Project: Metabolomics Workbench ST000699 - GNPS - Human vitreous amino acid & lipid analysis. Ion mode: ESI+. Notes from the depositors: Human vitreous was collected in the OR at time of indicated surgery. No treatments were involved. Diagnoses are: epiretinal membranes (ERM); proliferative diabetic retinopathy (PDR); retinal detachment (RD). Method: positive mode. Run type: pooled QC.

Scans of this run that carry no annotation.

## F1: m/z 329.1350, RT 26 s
• [78.9572,12]
• [104.9503,18]
• [120.9672,9]
• [121.0019,58]
• [135.0074,22]
• [160.9552,9]
• [164.9330,9]
• [164.9936,35]
• [229.1092,25]
• [229.1398,16]
• [231.0955,9]
• [231.1131,11]
• [242.9592,91]
• [246.9548,26]
• [246.9979,32]
• [247.0729,22]
• [268.9621,35]
• [285.0118,98]
• [287.0086,12]
• [312.1594,13]
• [312.1856,42]
• [329.1356,1000]

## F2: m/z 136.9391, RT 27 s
• [91.0581,58]
• [109.0766,32]
• [136.9425,1000]

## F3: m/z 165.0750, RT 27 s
• [78.9584,96]
• [104.9925,1000]
• [105.0328,51]
• [121.0040,146]
• [123.0864,37]
• [147.0843,282]

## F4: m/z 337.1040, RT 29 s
• [156.1378,31]
• [160.9904,41]
• [214.9500,18]
• [255.0548,52]
• [255.0706,26]
• [255.1422,39]
• [279.0970,123]
• [337.1039,1000]

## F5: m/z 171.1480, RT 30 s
• [55.0575,137]
• [69.0350,13]
• [72.0465,376]
• [83.0867,68]
• [89.0728,188]
• [126.0917,80]
• [128.0618,13]
• [129.0687,16]
• [141.0680,12]
• [154.0878,18]
• [171.1501,1000]

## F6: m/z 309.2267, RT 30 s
• [59.0493,83]
• [107.0868,112]
• [111.0196,152]
• [111.0463,76]
• [173.0843,261]
• [174.0830,737]
• [205.0771,155]
• [220.1784,53]
• [225.1061,162]
• [281.0668,362]
• [291.1375,92]
• [292.1467,246]
• [292.1794,369]
• [309.2231,1000]

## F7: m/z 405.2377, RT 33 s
• [93.0701,31]
• [105.0705,324]
• [106.0739,185]
• [121.0647,228]
• [122.0683,125]
• [129.0550,39]
• [147.0648,49]
• [267.1237,80]
• [268.1251,138]
• [370.1741,37]
• [388.1842,1000]

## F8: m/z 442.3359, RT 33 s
• [59.0527,47]
• [88.1072,24]
• [89.0609,42]
• [117.0904,112]
• [133.0842,51]
• [175.1349,166]
• [177.1080,34]
• [228.1968,38]
• [233.1716,63]
• [327.1943,57]
• [423.9405,39]
• [425.3132,759]
• [442.3374,1000]

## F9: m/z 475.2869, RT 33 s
• [59.0637,786]
• [60.0662,114]
• [88.1125,1000]
• [89.1143,172]
• [105.0688,73]
• [119.0841,58]
• [129.0582,35]
• [307.1044,31]
• [313.2014,63]
• [355.0670,109]
• [355.2204,50]
• [387.1790,277]
• [387.2027,53]
• [409.1740,72]
• [414.9521,158]
• [416.2042,100]
• [416.2277,82]
• [473.7544,194]

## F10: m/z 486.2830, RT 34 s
• [83.0867,17]
• [89.0569,14]
• [100.1122,327]
• [133.0853,65]
• [219.1756,102]
• [245.0478,24]
• [371.2224,143]
• [387.1803,60]
• [426.1424,127]
• [469.3340,204]
• [486.2844,1000]

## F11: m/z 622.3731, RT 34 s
• [105.0713,68]
• [121.0661,62]
• [208.1204,164]
• [208.1513,123]
• [219.1742,953]
• [267.1276,60]
• [387.1800,355]
• [404.2059,189]
• [415.2215,58]
• [437.1943,30]
• [622.3731,1000]

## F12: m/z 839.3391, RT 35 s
• [425.1354,256]
• [453.1671,1000]
• [839.3419,130]

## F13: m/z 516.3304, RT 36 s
• [102.1277,746]
• [127.1105,49]
• [327.2500,475]
• [355.2839,829]
• [516.3295,1000]

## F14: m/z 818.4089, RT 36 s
• [119.0850,103]
• [281.1370,52]
• [387.1787,250]
• [404.2070,135]
• [415.2117,1000]
• [432.2374,507]
• [818.4084,198]

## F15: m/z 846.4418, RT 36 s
• [119.0852,127]
• [135.0798,48]
• [281.1381,110]
• [415.2105,1000]
• [432.2371,397]
• [846.4411,139]

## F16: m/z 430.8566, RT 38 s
• [119.0836,101]
• [119.0901,34]
• [279.1283,154]
• [413.1906,1000]
• [415.2054,470]

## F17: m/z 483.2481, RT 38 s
• [69.0465,329]
• [119.0865,172]
• [135.0802,53]
• [281.1382,28]
• [283.1644,16]
• [295.1224,17]
• [310.1400,17]
• [378.9628,16]
• [415.2095,262]
• [415.2321,64]
• [483.2496,1000]

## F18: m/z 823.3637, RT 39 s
• [409.1608,121]
• [437.1936,1000]
• [823.3688,228]

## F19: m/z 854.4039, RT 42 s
• [437.1937,511]
• [438.1965,973]
• [439.1998,1000]
• [440.2036,467]
• [854.4080,686]

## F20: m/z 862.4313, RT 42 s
• [119.0846,127]
• [133.0659,32]
• [281.1385,82]
• [297.1318,218]
• [413.1926,58]
• [415.2113,1000]
• [416.2121,78]
• [430.2263,70]
• [431.2056,329]
• [432.2396,522]
• [446.2565,46]
• [447.2565,108]
• [448.2314,186]
• [448.2680,53]
• [862.4184,48]

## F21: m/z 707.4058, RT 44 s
• [437.1934,1000]
• [473.2654,101]
• [707.4099,134]

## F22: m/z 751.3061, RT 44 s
• [337.1038,154]
• [437.1925,1000]
• [751.3053,112]

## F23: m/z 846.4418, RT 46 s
• [119.0861,97]
• [281.1387,66]
• [415.2120,1000]
• [432.2386,299]
• [846.4423,109]

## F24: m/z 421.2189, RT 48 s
• [104.9976,16]
• [135.0648,37]
• [153.0733,81]
• [185.1116,11]
• [240.9859,59]
• [274.9947,46]
• [287.1467,238]
• [338.9677,33]
• [338.9812,7]
• [421.2218,1000]

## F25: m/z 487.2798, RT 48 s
• [59.0634,222]
• [59.0838,11]
• [73.0788,14]
• [73.0880,12]
• [487.2815,1000]

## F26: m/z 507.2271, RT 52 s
• [275.0798,34]
• [331.1257,226]
• [395.0949,82]
• [433.1548,129]
• [451.1617,1000]

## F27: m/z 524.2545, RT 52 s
• [331.1301,123]
• [377.0908,58]
• [387.1920,88]
• [395.1007,192]
• [433.1544,85]
• [451.1642,1000]
• [507.2267,68]
• [524.2540,101]

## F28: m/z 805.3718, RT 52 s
• [391.1740,104]
• [391.2032,47]
• [421.2084,48]
• [437.1922,1000]
• [805.3682,267]

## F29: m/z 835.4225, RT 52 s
• [421.2131,1000]
• [437.1936,650]
• [439.2278,35]
• [835.4108,531]

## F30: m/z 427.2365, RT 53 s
• [59.0631,291]
• [283.1744,17]
• [284.1778,53]
• [410.3259,74]
• [427.2331,1000]

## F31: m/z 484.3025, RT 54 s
• [88.1131,536]
• [283.1754,17]
• [416.2087,22]
• [467.3606,42]
• [484.3052,1000]

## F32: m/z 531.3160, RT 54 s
• [59.0621,96]
• [88.1132,48]
• [117.1021,146]
• [327.2455,78]
• [341.2310,29]
• [355.2852,21]
• [370.2592,60]
• [408.9417,32]
• [409.1843,84]
• [410.1770,21]
• [411.1838,215]
• [411.2438,42]
• [425.1548,21]
• [471.1163,34]
• [471.2719,19]
• [474.1540,161]
• [475.1536,573]
• [475.1855,23]
• [489.1014,38]
• [489.1314,84]
• [513.1655,47]
• [531.3112,1000]

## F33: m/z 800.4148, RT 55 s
• [119.0854,107]
• [151.0816,42]
• [157.0967,69]
• [201.1214,42]
• [251.1276,82]
• [313.1216,113]
• [369.1839,541]
• [385.2121,148]
• [386.2105,407]
• [397.2022,164]
• [399.1944,107]
• [399.2150,123]
• [399.2432,55]
• [402.2196,41]
• [415.2122,1000]
• [415.2414,40]
• [416.2208,168]
• [416.2402,98]
• [432.2411,357]
• [451.1674,102]
• [694.0962,151]
• [800.4212,278]

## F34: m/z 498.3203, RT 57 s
• [89.0581,67]
• [100.1101,70]
• [102.1279,726]
• [133.0661,23]
• [185.1489,27]
• [230.0594,30]
• [283.1724,77]
• [351.8798,37]
• [397.1215,44]
• [425.1111,124]
• [438.1905,190]
• [438.2188,23]
• [439.2018,92]
• [463.3149,28]
• [481.1785,288]
• [481.3871,120]
• [498.3221,1000]

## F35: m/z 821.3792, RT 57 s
• [407.1822,1000]
• [423.1571,64]
• [435.7842,36]
• [437.1940,1000]
• [479.2379,276]
• [821.3836,562]

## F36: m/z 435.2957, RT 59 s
• [119.0860,1000]
• [120.0879,305]
• [133.0655,36]
• [165.0356,80]
• [183.0428,158]
• [216.9509,77]
• [229.0077,118]
• [256.9765,100]
• [283.1426,184]
• [301.1632,54]
• [317.1950,259]
• [321.1347,205]
• [321.1509,56]
• [330.8927,85]
• [374.9459,181]
• [379.1079,91]
• [418.1908,127]
• [418.2173,547]
• [418.2443,106]

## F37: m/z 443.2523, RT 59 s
• [59.0629,481]
• [119.0847,64]
• [147.1192,41]
• [155.9183,16]
• [256.9866,26]
• [275.0075,16]
• [338.9461,40]
• [339.0154,22]
• [357.0196,73]
• [357.0784,33]
• [398.9402,20]
• [443.2545,1000]

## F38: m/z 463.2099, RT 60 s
• [59.0635,211]
• [128.9528,8]
• [179.0528,14]
• [296.9554,23]
• [327.0708,18]
• [337.2138,25]
• [377.0004,7]
• [403.2096,14]
• [403.2365,21]
• [422.1793,168]
• [422.2130,28]
• [428.2409,7]
• [430.0858,7]
• [446.1113,29]
• [463.2119,1000]

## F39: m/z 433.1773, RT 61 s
• [107.0863,36]
• [119.0854,492]
• [120.0887,182]
• [133.0651,62]
• [134.0703,37]
• [135.0805,151]
• [136.0835,105]
• [281.1378,91]
• [282.1422,84]
• [392.1685,239]
• [398.2079,34]
• [414.9474,44]
• [415.2079,50]
• [416.2148,1000]

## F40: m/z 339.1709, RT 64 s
• [95.0868,72]
• [98.9754,563]
• [128.0622,84]
• [129.0717,126]
• [158.9952,854]
• [163.1497,63]
• [171.1208,65]
• [177.0028,361]
• [180.9736,166]
• [214.9576,109]
• [219.0173,469]
• [227.0471,882]
• [237.0283,266]
• [256.9617,1000]
• [274.9760,178]
• [279.0420,247]
• [283.1088,222]
• [283.1228,326]
• [322.1742,177]
• [339.1707,409]

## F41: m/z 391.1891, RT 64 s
• [149.0230,751]
• [167.0374,51]
• [173.0909,34]
• [279.0384,66]
• [279.1572,77]
• [303.0161,34]
• [335.1035,144]
• [356.2888,68]
• [391.1853,1000]

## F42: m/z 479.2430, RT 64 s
• [243.0204,29]
• [303.1193,32]
• [312.9405,33]
• [329.1963,45]
• [419.1873,333]
• [434.2753,103]
• [435.2627,26]
• [449.1815,65]
• [479.2428,1000]

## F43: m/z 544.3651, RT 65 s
• [88.1131,103]
• [155.1431,53]
• [327.2485,101]
• [355.2842,1000]
• [383.3159,717]
• [544.3663,295]

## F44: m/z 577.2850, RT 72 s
• [59.0625,162]
• [419.1852,527]
• [456.9453,314]
• [496.9506,66]
• [535.2170,68]
• [577.2915,1000]

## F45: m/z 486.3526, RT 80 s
• [88.1122,634]
• [133.0680,27]
• [399.2514,92]
• [469.2393,20]
• [486.3566,1000]

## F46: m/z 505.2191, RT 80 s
• [59.0636,177]
• [119.0839,59]
• [184.0723,35]
• [338.8578,12]
• [374.9509,12]
• [456.2417,96]
• [456.2635,55]
• [460.9530,69]
• [488.2096,43]
• [505.2253,1000]

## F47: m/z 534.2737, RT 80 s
• [88.1130,412]
• [119.0795,30]
• [147.0214,25]
• [256.9822,33]
• [321.0243,37]
• [337.1865,89]
• [361.1064,66]
• [414.9463,109]
• [414.9617,76]
• [417.1540,130]
• [417.2219,28]
• [450.9791,74]
• [461.1755,60]
• [473.1871,96]
• [499.2260,52]
• [517.2072,675]
• [534.2761,1000]

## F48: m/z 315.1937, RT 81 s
• [88.1139,83]
• [113.0594,648]
• [113.0775,94]
• [117.0744,48]
• [119.0859,1000]
• [120.0898,533]
• [149.0594,72]
• [191.1082,41]
• [194.9722,62]
• [196.9142,62]
• [203.1448,126]
• [250.1656,210]
• [256.9601,71]
• [280.1749,443]
• [298.2031,76]
• [298.2507,173]
• [315.1911,210]

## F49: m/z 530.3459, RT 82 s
• [57.0732,9]
• [59.0643,61]
• [88.1141,289]
• [119.0864,40]
• [127.1114,48]
• [157.0526,23]
• [249.1144,19]
• [327.2533,78]
• [341.2285,68]
• [355.2785,87]
• [355.2958,35]
• [369.2281,12]
• [369.2664,126]
• [369.2993,83]
• [369.3257,35]
• [415.2333,38]
• [470.1519,13]
• [470.1718,27]
• [530.3412,1000]

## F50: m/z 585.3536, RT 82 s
• [59.0615,91]
• [113.1023,47]
• [171.1441,19]
• [473.2662,32]
• [543.1206,69]
• [585.3478,1000]

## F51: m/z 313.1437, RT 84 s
• [91.0561,826]
• [149.0247,1000]
• [149.0476,35]
• [183.1064,77]
• [205.0844,245]
• [296.1980,147]
• [313.1414,201]

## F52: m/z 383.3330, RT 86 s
• [59.0615,31]
• [79.0566,19]
• [119.0871,99]
• [130.9338,28]
• [133.0606,50]
• [163.1463,14]
• [171.1174,28]
• [172.9361,43]
• [172.9742,14]
• [177.1696,29]
• [190.9883,23]
• [218.9423,24]
• [249.1500,43]
• [256.9697,17]
• [282.1369,55]
• [322.9986,98]
• [325.2805,103]
• [339.0070,40]
• [340.9808,10]
• [341.0147,60]
• [366.2198,42]
• [383.3285,1000]

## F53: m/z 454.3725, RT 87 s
• [89.0620,136]
• [100.1150,50]
• [133.0861,138]
• [141.0891,50]
• [149.0240,36]
• [177.1098,129]
• [283.1758,483]
• [395.1968,32]
• [413.1436,43]
• [413.2636,140]
• [437.3492,574]
• [454.3749,1000]

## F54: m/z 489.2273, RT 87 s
• [59.0634,248]
• [105.0710,99]
• [119.0842,43]
• [120.0905,22]
• [127.1099,22]
• [249.1088,47]
• [256.9674,32]
• [300.2233,128]
• [327.2537,371]
• [328.2510,280]
• [328.2663,98]
• [341.1291,118]
• [359.1389,112]
• [369.1670,76]
• [416.1886,20]
• [429.1452,82]
• [489.2280,1000]

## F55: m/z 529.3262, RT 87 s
• [59.0621,286]
• [259.0031,168]
• [367.1447,80]
• [384.1408,109]
• [400.1913,56]
• [409.1669,453]
• [427.1827,86]
• [443.2047,117]
• [469.1534,1000]
• [529.3278,994]

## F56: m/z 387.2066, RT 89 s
• [267.1624,1000]
• [268.1622,153]
• [285.1743,580]
• [303.1866,123]
• [327.1850,349]
• [345.1949,88]
• [361.0067,60]
• [370.2346,45]

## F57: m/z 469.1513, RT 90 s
• [59.0611,24]
• [119.0845,89]
• [133.0670,11]
• [349.1662,80]
• [367.1754,125]
• [469.1484,1000]

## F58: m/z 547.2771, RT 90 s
• [59.0624,193]
• [89.0626,14]
• [113.0940,16]
• [119.0863,100]
• [133.0857,28]
• [248.2081,46]
• [292.2383,75]
• [383.1388,165]
• [401.1657,39]
• [403.2306,118]
• [404.2420,59]
• [425.1537,66]
• [427.1081,61]
• [427.1738,20]
• [443.1867,21]
• [445.1677,21]
• [465.1401,84]
• [487.1849,54]
• [529.3466,11]
• [530.3505,23]
• [530.3814,255]
• [547.2756,1000]

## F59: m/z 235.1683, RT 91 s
• [57.0725,103]
• [57.0817,18]
• [98.9747,51]
• [147.1155,14]
• [153.0640,59]
• [157.0145,30]
• [158.0073,15]
• [176.0297,31]
• [179.1110,214]
• [190.0783,16]
• [218.1088,105]
• [220.1231,273]
• [235.1714,1000]

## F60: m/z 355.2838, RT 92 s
• [57.0735,51]
• [59.0626,58]
• [117.0667,9]
• [119.0860,33]
• [128.0647,19]
• [155.1621,32]
• [159.1153,165]
• [165.0708,11]
• [194.0096,36]
• [199.0697,24]
• [205.1253,55]
• [242.1127,13]
• [273.1777,293]
• [337.3029,47]
• [355.2848,1000]

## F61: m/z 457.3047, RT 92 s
• [59.0630,313]
• [156.1376,28]
• [225.0937,100]
• [296.2903,115]
• [395.1952,177]
• [457.3038,1000]

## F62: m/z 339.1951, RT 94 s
• [98.9766,85]
• [133.0640,610]
• [158.9969,106]
• [189.1260,1000]
• [219.0173,101]
• [256.9598,83]
• [274.9720,73]

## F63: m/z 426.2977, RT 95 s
• [85.0345,104]
• [88.0886,53]
• [88.1139,1000]
• [318.1954,151]
• [373.3000,109]
